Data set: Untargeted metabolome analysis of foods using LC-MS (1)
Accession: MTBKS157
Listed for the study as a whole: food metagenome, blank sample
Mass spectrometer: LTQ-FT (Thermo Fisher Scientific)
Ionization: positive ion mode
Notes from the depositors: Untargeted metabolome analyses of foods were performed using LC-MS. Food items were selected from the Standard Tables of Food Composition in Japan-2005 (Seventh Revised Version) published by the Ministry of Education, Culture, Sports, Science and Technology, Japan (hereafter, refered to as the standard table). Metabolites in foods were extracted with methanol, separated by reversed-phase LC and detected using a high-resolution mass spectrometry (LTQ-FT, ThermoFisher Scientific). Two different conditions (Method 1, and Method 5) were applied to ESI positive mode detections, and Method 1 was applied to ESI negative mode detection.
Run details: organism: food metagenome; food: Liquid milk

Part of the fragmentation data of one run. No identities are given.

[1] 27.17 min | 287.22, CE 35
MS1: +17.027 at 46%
**above 15% of base peak** 180.860,212.819,224.845,227.149,228.008,269.049
**below 15%** 171.096,178.167,188.855,200.015,203.081,220.805,222.848,252.724,271.112

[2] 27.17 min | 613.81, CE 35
**above 15% of base peak** 510.741,595.013,597.039
**below 15%** 426.283,486.329

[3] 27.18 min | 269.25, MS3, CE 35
**above 15% of base peak** 213.160,253.086
**below 15%** 109.905,120.713,128.868,212.211,244.034

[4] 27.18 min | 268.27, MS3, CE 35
**above 15% of base peak** 212.089,213.223
**below 15%** 120.839,184.077,252.132,253.210

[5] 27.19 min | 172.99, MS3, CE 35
**above 15% of base peak** 58.721,116.757
**below 15%** 114.914

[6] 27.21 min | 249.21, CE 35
**above 15% of base peak** 114.889,172.895
**below 15%** 117.014,175.098,193.042,203.020,230.973

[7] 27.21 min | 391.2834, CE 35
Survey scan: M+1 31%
**above 15% of base peak** 130.086,148.965,167.975,280.178
**below 15%** 138.136,175.787,278.893,317.109,374.397

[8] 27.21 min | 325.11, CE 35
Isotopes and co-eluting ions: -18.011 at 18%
**above 15% of base peak** 268.169,269.174
**below 15%** 127.136,212.099,213.104,271.089,278.990,288.744,306.937

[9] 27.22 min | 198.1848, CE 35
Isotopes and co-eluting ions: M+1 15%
**above 15% of base peak** 81.041,82.990,92.958,94.979,97.003,100.072,106.987,111.023,114.083,125.087,127.987,156.123,156.833,180.031
**below 15%** 66.995,68.896,70.099,78.952,90.894,109.976,121.095,135.181,139.020,142.185,150.003,162.815,181.006,188.225

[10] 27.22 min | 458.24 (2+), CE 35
**above 15% of base peak** 203.180,405.851,449.369,674.434,713.456,714.567
**below 15%** 225.052,241.565,242.219,302.280,341.574,356.661,389.976,391.956,414.553,441.375,450.023,450.776,470.460,614.438,628.376,643.019,675.506,686.680,695.389,696.410,697.506,803.313

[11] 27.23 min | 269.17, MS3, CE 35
**above 15% of base peak** 212.067,213.207
**below 15%** 120.169,129.023,167.069,185.250,239.659,253.268

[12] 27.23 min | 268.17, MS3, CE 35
**above 15% of base peak** 212.045
**below 15%** 165.933,213.009
